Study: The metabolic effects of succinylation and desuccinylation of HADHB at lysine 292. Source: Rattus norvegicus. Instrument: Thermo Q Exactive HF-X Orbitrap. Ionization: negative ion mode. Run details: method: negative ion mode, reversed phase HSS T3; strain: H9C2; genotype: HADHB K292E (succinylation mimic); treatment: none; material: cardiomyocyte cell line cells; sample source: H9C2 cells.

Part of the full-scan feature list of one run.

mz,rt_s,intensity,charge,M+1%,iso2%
248.862,59,4.7e6,-,-,-
136.917,59,4.6e6,-,-,-
396.843,59,4.5e6,-,-,-
250.860,59,4.4e6,-,-,-
318.876,59,3.7e6,-,-,-
514.802,59,3.4e6,-,-,-
454.801,59,3.2e6,-,-,-
256.875,59,2.4e6,-,-,-
474.787,59,2.0e6,-,-,-
138.913,59,1.8e6,-,-,-
348.819,59,1.7e6,-,-,-
131.034,59,1.6e6,-,-,-
114.026,59,1.0e6,-,-,-
171.006,59,8.6e5,-,-,-
323.963,59,8.2e5,-,-,-
576.803,60,4.7e6,-,-,-
254.902,60,2.8e6,-,-,-
310.864,60,2.8e6,-,-,-
532.842,60,2.6e6,-,-,-
480.113,60,2.0e6,-,-,-
512.757,60,1.9e6,-,-,-
312.860,60,1.6e6,-,-,-
696.765,60,1.5e6,-,-,-
634.766,60,1.4e6,-,-,-
406.776,60,1.4e6,-,-,-
258.873,60,1.2e6,-,-,-
135.893,60,1.1e6,-,-,-
452.803,61,4.4e6,-,-,-
197.022,61,4.2e6,-,-,-
110.984,61,3.4e6,-,-,-
232.901,61,3.2e6,-,-,-
172.898,61,2.5e6,-,-,-
96.719,61,1.9e6,-,-,-
97.219,61,1.9e6,-,-,-
252.857,61,1.6e6,-,-,-
416.828,61,2.2e6,-,-,-
218.932,61,1.9e6,-,-,-
352.860,61,1.9e6,-,-,-
394.798,61,1.5e6,-,-,-
302.065,61,1.0e6,-,-,-
105.018,62,2.9e6,-,-,-
78.963,62,1.4e6,-,-,-
510.762,63,1.5e6,-,-,-
128.977,63,1.3e6,-,-,-
106.980,63,1.1e6,-,-,-
408.774,63,1.1e6,-,-,-
229.048,65,3.1e6,-,-,-
199.019,65,1.8e6,-,-,-
193.815,65,1.1e6,-,-,-
201.801,66,2.7e6,-,-,-
281.054,66,2.6e6,-,-,-
185.021,66,1.2e6,-,-,-
576.802,67,4.9e6,-,-,-
259.808,67,1.6e6,-,-,-
240.977,67,4.9e6,-,-,-
674.783,67,3.8e6,-,-,-
259.022,67,2.7e6,-,-,-
80.962,67,2.4e6,-,-,-
196.950,67,2.1e6,-,-,-
136.891,68,5.0e6,-,-,-
386.033,68,4.5e6,-,-,-
210.028,68,3.8e6,-,-,-
168.990,68,3.5e6,-,-,-
308.099,68,2.4e6,-,-,-
158.925,68,1.6e6,-,-,-
524.001,69,5.2e6,-,-,-
482.960,69,4.3e6,-,-,-
243.026,69,4.0e6,-,-,-
189.034,69,4.0e6,-,-,-
308.978,69,3.9e6,-,-,-
166.017,69,3.9e6,-,-,-
126.997,69,3.3e6,-,-,-
111.019,69,3.2e6,-,-,-
76.518,69,2.4e6,-,-,-
110.975,69,2.2e6,-,-,-
97.958,69,2.1e6,-,-,-
135.894,69,1.9e6,-,-,-
106.505,69,1.9e6,-,-,-
353.004,69,1.9e6,-,-,-
114.932,70,5.0e6,-,-,-
216.043,70,4.7e6,-,-,-
164.011,70,4.6e6,-,-,-
147.028,70,4.4e6,-,-,-
115.003,70,3.8e6,-,-,-
448.007,70,3.7e6,-,-,-
160.060,70,3.2e6,-,-,-
604.070,70,2.3e6,-,-,-
154.918,70,2.3e6,-,-,-
174.040,70,2.2e6,-,-,-
117.928,70,2.2e6,-,-,-
112.039,70,2.0e6,-,-,-
122.024,70,1.9e6,-,-,-
289.067,70,1.8e6,-,-,-
742.061,70,1.7e6,-,-,-
79.956,70,1.6e6,-,-,-
483.980,70,1.6e6,-,-,-
208.028,70,1.5e6,-,-,-
633.129,70,4.9e6,-,-,-
279.039,70,3.0e6,-,-,-
243.063,70,2.8e6,-,-,-
665.940,70,2.1e6,-,-,-
628.055,70,1.8e6,-,-,-
118.029,71,3.9e6,-,-,-
337.099,71,2.9e6,-,-,-
288.007,72,4.9e6,-,-,-
332.844,72,3.2e6,-,-,-
271.940,72,2.2e6,-,-,-
359.081,72,1.8e6,-,-,-
140.011,72,1.7e6,-,-,-
173.008,72,1.6e6,-,-,-
188.055,72,1.3e6,-,-,-
138.128,72,1.3e6,-,-,-
166.063,72,9.1e5,-,-,-
228.002,73,3.3e6,-,-,-
214.883,73,3.0e6,-,-,-
554.819,73,2.8e6,-,-,-
576.803,73,2.5e6,-,-,-
173.107,73,2.2e6,-,-,-
396.842,73,1.6e6,-,-,-
328.167,73,1.5e6,-,-,-
478.825,73,1.4e6,-,-,-
136.040,73,1.4e6,-,-,-
392.800,73,1.3e6,-,-,-
280.060,73,1.2e6,-,-,-
270.845,73,1.2e6,-,-,-
217.029,73,1.1e6,-,-,-
152.883,73,1.0e6,-,-,-
235.107,73,4.8e6,-,-,-
228.063,73,3.1e6,-,-,-
272.842,73,1.9e6,-,-,-
221.067,73,1.9e6,-,-,-
190.071,73,1.8e6,-,-,-
102.055,73,1.5e6,-,-,-
452.804,73,1.5e6,-,-,-
218.067,73,1.5e6,-,-,-
522.953,73,1.4e6,-,-,-
321.123,73,1.1e6,-,-,-
170.901,73,9.3e5,-,-,-
257.090,74,3.6e6,-,-,-
188.045,74,3.0e6,-,-,-
290.207,74,2.1e6,-,-,-
99.008,74,1.7e6,-,-,-
145.061,74,1.7e6,-,-,-
334.841,74,1.6e6,-,-,-
197.086,74,1.2e6,-,-,-
131.084,74,1.2e6,-,-,-
240.484,74,1.1e6,-,-,-
232.902,74,9.4e5,-,-,-
195.088,75,3.9e6,-,-,-
218.103,75,3.3e6,-,-,-
208.983,75,1.6e6,-,-,-
112.039,75,1.1e6,-,-,-
404.998,75,1.1e6,-,-,-
618.922,75,9.6e5,-,-,-
156.917,75,8.8e5,-,-,-
424.976,76,1.4e6,-,-,-
463.998,76,6.2e5,-,-,-
199.036,77,3.7e6,-,-,-
633.129,77,3.0e6,-,-,-
558.901,77,2.3e6,-,-,-
315.003,77,1.8e6,-,-,-
195.036,77,1.6e6,-,-,-
588.074,77,9.9e5,-,-,-
96.953,77,8.8e5,-,-,-
137.027,77,8.5e5,-,-,-
112.014,77,5.1e5,-,-,-
448.004,78,2.1e6,-,-,-
146.982,78,1.8e6,-,-,-
171.027,78,1.6e6,-,-,-
316.421,78,1.5e6,-,-,-
576.908,78,1.4e6,-,-,-
318.512,78,1.0e6,-,-,-
655.106,78,8.4e5,-,-,-
579.025,79,3.5e6,-,-,-
308.958,79,2.6e6,-,-,-
96.981,79,1.0e6,-,-,-
133.050,79,8.9e5,-,-,-
152.001,79,7.3e5,-,-,-
173.117,79,5.1e5,-,-,-
284.842,79,4.4e5,-,-,-
139.135,79,4.3e5,-,-,-
246.016,79,4.8e6,-,-,-
350.108,79,1.3e6,-,-,-
238.025,79,1.0e6,-,-,-
160.060,79,1.0e6,-,-,-
362.102,79,8.8e5,-,-,-
401.016,79,8.4e5,-,-,-
170.833,79,4.6e5,-,-,-
643.115,80,4.2e6,1,27,27
188.055,80,8.3e5,-,-,-
370.006,80,7.8e5,-,-,-
205.035,80,6.8e5,-,-,-
101.019,80,6.5e5,-,-,-
161.044,81,4.9e6,-,-,-
212.089,81,2.7e6,-,-,-
321.054,81,2.1e6,2,31,-
190.042,81,9.0e5,-,-,-
332.050,81,8.0e5,-,-,-
227.008,81,6.2e5,-,-,-
514.801,81,6.1e5,-,-,-
